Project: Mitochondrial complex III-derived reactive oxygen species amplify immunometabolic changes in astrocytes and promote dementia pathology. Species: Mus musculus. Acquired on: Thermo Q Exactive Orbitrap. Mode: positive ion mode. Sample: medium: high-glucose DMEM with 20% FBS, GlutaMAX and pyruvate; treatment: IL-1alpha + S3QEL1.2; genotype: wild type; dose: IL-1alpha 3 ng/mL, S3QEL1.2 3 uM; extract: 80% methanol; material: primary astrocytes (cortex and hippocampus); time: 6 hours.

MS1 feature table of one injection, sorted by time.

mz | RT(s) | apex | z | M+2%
88.039 | 779 | 1.7e5 | - | -
503.891 | 779 | 9.4e4 | - | -
380.857 | 779 | 6.4e4 | - | -
525.873 | 779 | 5.8e4 | - | -
229.980 | 779 | 5.3e4 | - | -
423.925 | 779 | 5.1e4 | - | -
449.076 | 779 | 4.1e4 | - | -
458.847 | 779 | 3.4e4 | - | -
371.025 | 779 | 3.0e4 | - | -
274.092 | 779 | 3.0e4 | - | -
292.102 | 780 | 1.8e5 | - | -
419.177 | 780 | 8.3e4 | - | -
332.095 | 780 | 4.8e4 | - | -
327.956 | 780 | 4.3e4 | - | -
159.076 | 780 | 4.2e4 | - | -
455.090 | 780 | 4.0e4 | - | -
220.009 | 782 | 3.0e4 | - | -
669.917 | 782 | 2.9e4 | - | -
296.097 | 784 | 2.1e5 | - | -
693.011 | 784 | 9.3e4 | - | -
194.138 | 784 | 3.3e4 | - | -
206.102 | 784 | 2.8e4 | - | -
529.986 | 785 | 3.9e5 | - | -
198.027 | 785 | 2.6e5 | - | -
943.860 | 785 | 5.2e4 | - | -
118.082 | 785 | 4.8e4 | - | -
567.969 | 785 | 4.3e4 | - | -
769.889 | 785 | 4.2e4 | - | -
551.968 | 785 | 3.9e4 | - | -
812.956 | 785 | 3.0e4 | - | -
747.907 | 786 | 2.0e5 | 1 | 19
408.106 | 786 | 6.8e4 | - | -
709.790 | 786 | 6.5e4 | - | -
921.879 | 786 | 5.6e4 | - | -
545.958 | 786 | 4.8e4 | - | -
845.873 | 786 | 4.5e4 | - | -
828.088 | 786 | 4.0e4 | - | -
647.935 | 786 | 3.5e4 | - | -
117.102 | 786 | 3.4e4 | - | -
703.955 | 786 | 3.1e4 | - | -
383.129 | 786 | 3.1e4 | - | -
80.657 | 786 | 2.9e4 | - | -
272.052 | 786 | 2.8e4 | - | -
258.110 | 787 | 4.1e5 | 1 | -
823.902 | 787 | 1.5e5 | 1 | 23
605.979 | 787 | 1.5e5 | - | -
353.118 | 787 | 1.4e5 | - | -
296.001 | 787 | 7.1e4 | - | -
258.045 | 787 | 5.5e4 | - | -
828.255 | 787 | 3.4e4 | - | -
373.321 | 788 | 4.7e4 | - | -
788.615 | 788 | 4.2e4 | - | -
239.051 | 788 | 4.1e4 | - | -
552.955 | 788 | 3.5e4 | - | -
140.082 | 788 | 2.8e4 | - | -
423.118 | 788 | 2.7e4 | - | -
663.993 | 790 | 8.0e4 | - | -
590.993 | 790 | 5.0e4 | - | -
251.069 | 790 | 3.3e4 | - | -
308.109 | 790 | 3.3e4 | - | -
212.105 | 790 | 3.0e4 | - | -
97.027 | 790 | 2.8e4 | - | -
631.019 | 791 | 1.6e5 | 1 | 15
548.000 | 791 | 1.3e5 | - | -
124.024 | 791 | 1.0e5 | - | -
649.929 | 791 | 8.4e4 | - | -
470.143 | 791 | 7.3e4 | - | -
710.220 | 791 | 6.6e4 | - | -
181.028 | 791 | 5.7e4 | - | -
668.974 | 791 | 5.4e4 | - | -
621.442 | 791 | 4.2e4 | - | -
644.975 | 791 | 3.7e4 | - | -
185.059 | 791 | 3.5e4 | - | -
184.062 | 791 | 3.1e4 | - | -
250.093 | 791 | 2.9e4 | - | -
212.086 | 791 | 2.8e4 | - | -
728.927 | 791 | 2.8e4 | - | -
174.076 | 791 | 2.7e4 | - | -
166.051 | 792 | 2.1e5 | - | -
225.072 | 792 | 2.0e5 | - | -
589.009 | 792 | 1.4e5 | - | -
548.996 | 792 | 8.5e4 | - | -
710.076 | 792 | 8.3e4 | - | -
199.180 | 792 | 7.7e4 | - | -
184.045 | 792 | 5.4e4 | - | -
241.154 | 792 | 5.0e4 | - | -
164.067 | 792 | 4.2e4 | - | -
227.069 | 792 | 3.9e4 | - | -
222.055 | 792 | 3.4e4 | - | -
116.107 | 792 | 3.1e4 | - | -
194.084 | 793 | 4.0e5 | 1 | 6
589.992 | 793 | 2.0e5 | - | -
301.152 | 793 | 1.7e5 | - | -
760.584 | 793 | 1.4e5 | 1 | 20
508.042 | 793 | 1.2e5 | - | -
551.952 | 793 | 1.2e5 | - | -
508.034 | 793 | 1.2e5 | - | -
366.096 | 793 | 1.1e5 | - | -
709.933 | 793 | 7.9e4 | - | -
333.057 | 793 | 7.1e4 | - | -
608.003 | 793 | 6.9e4 | 1 | -
351.068 | 793 | 6.7e4 | - | -
262.050 | 793 | 6.4e4 | - | -
166.107 | 793 | 6.0e4 | - | -
303.047 | 793 | 5.6e4 | - | -
508.053 | 793 | 4.6e4 | - | -
703.573 | 793 | 4.5e4 | - | -
591.990 | 793 | 3.6e4 | - | -
265.025 | 793 | 3.4e4 | - | -
360.139 | 793 | 3.2e4 | - | -
191.066 | 793 | 2.9e4 | - | -
221.017 | 793 | 2.8e4 | - | -
183.061 | 795 | 2.1e5 | - | -
291.118 | 795 | 1.3e5 | - | -
207.078 | 795 | 1.1e5 | - | -
734.568 | 795 | 9.4e4 | 1 | -
244.033 | 795 | 7.2e4 | - | -
326.107 | 795 | 7.1e4 | - | -
392.287 | 795 | 5.5e4 | - | -
813.682 | 795 | 5.4e4 | - | -
731.604 | 795 | 4.7e4 | - | -
284.079 | 795 | 4.4e4 | - | -
137.059 | 795 | 4.0e4 | - | -
170.092 | 795 | 3.7e4 | - | -
119.083 | 795 | 3.3e4 | - | -
264.029 | 795 | 3.2e4 | - | -
348.070 | 796 | 9.1e4 | - | -
259.190 | 796 | 5.0e4 | - | -
298.114 | 796 | 4.5e4 | - | -
398.068 | 796 | 4.1e4 | - | -
212.084 | 796 | 3.8e4 | - | -
240.142 | 796 | 3.6e4 | - | -
375.223 | 796 | 3.4e4 | - | -
650.932 | 796 | 3.3e4 | - | -
207.124 | 796 | 3.1e4 | - | -
224.088 | 796 | 3.0e4 | - | -
567.062 | 798 | 2.0e5 | 1 | -
225.016 | 798 | 1.3e5 | - | -
912.004 | 798 | 1.0e5 | - | -
359.084 | 798 | 5.0e4 | - | -
97.028 | 798 | 4.7e4 | - | -
814.686 | 798 | 3.3e4 | - | -
538.082 | 798 | 2.8e4 | - | -
243.026 | 799 | 1.6e5 | - | -
665.038 | 799 | 8.3e4 | - | -
768.031 | 799 | 5.1e4 | - | -
334.124 | 799 | 4.9e4 | - | -
155.118 | 799 | 3.9e4 | - | -
207.005 | 799 | 3.7e4 | - | -
284.053 | 799 | 3.4e4 | - | -
809.010 | 799 | 2.9e4 | - | -
787.666 | 799 | 2.9e4 | - | -
589.044 | 801 | 3.3e5 | 1 | -
278.063 | 801 | 2.2e5 | - | -
502.986 | 801 | 3.4e4 | - | -
687.019 | 801 | 3.2e4 | - | -
270.148 | 801 | 3.0e4 | - | -
933.975 | 801 | 2.8e4 | - | -
127.039 | 802 | 1.1e5 | - | -
255.097 | 802 | 6.1e4 | - | -
205.154 | 803 | 2.2e5 | 1 | -
283.018 | 803 | 1.2e5 | - | -
611.025 | 803 | 7.4e4 | - | -
769.888 | 803 | 3.0e4 | - | -
529.986 | 804 | 2.6e5 | - | -
551.968 | 804 | 3.1e4 | - | -
172.169 | 806 | 3.3e4 | - | -
744.081 | 807 | 2.4e5 | 1 | -
309.165 | 807 | 7.3e4 | - | -
426.991 | 808 | 1.1e5 | - | -
299.084 | 809 | 4.8e4 | - | -
766.063 | 809 | 2.9e4 | - | -
414.884 | 811 | 1.8e5 | 1 | -
358.875 | 811 | 1.0e5 | - | -
336.894 | 811 | 7.8e4 | - | -
438.842 | 811 | 7.3e4 | - | -
416.859 | 811 | 5.1e4 | - | -
360.883 | 811 | 3.8e4 | - | -
240.925 | 812 | 1.4e5 | - | -
416.872 | 812 | 1.1e5 | - | -
380.857 | 812 | 1.1e5 | - | -
436.866 | 812 | 9.5e4 | - | -
158.922 | 812 | 4.9e4 | - | -
438.854 | 812 | 4.5e4 | - | -
338.901 | 812 | 4.2e4 | - | -
645.130 | 812 | 3.6e4 | - | -
300.891 | 812 | 3.3e4 | - | -
460.822 | 812 | 3.0e4 | - | -
478.835 | 813 | 3.7e4 | - | -
460.837 | 813 | 3.6e4 | - | -
304.906 | 813 | 2.9e4 | - | -
134.045 | 815 | 2.5e5 | - | -
177.050 | 815 | 2.1e5 | - | -
176.037 | 816 | 2.4e5 | - | -
199.032 | 816 | 9.2e4 | - | -
456.840 | 816 | 2.8e4 | - | -
627.200 | 817 | 8.6e4 | 1 | -
305.001 | 817 | 3.2e4 | - | -
375.114 | 817 | 3.2e4 | - | -
263.087 | 818 | 1.8e5 | 1 | -
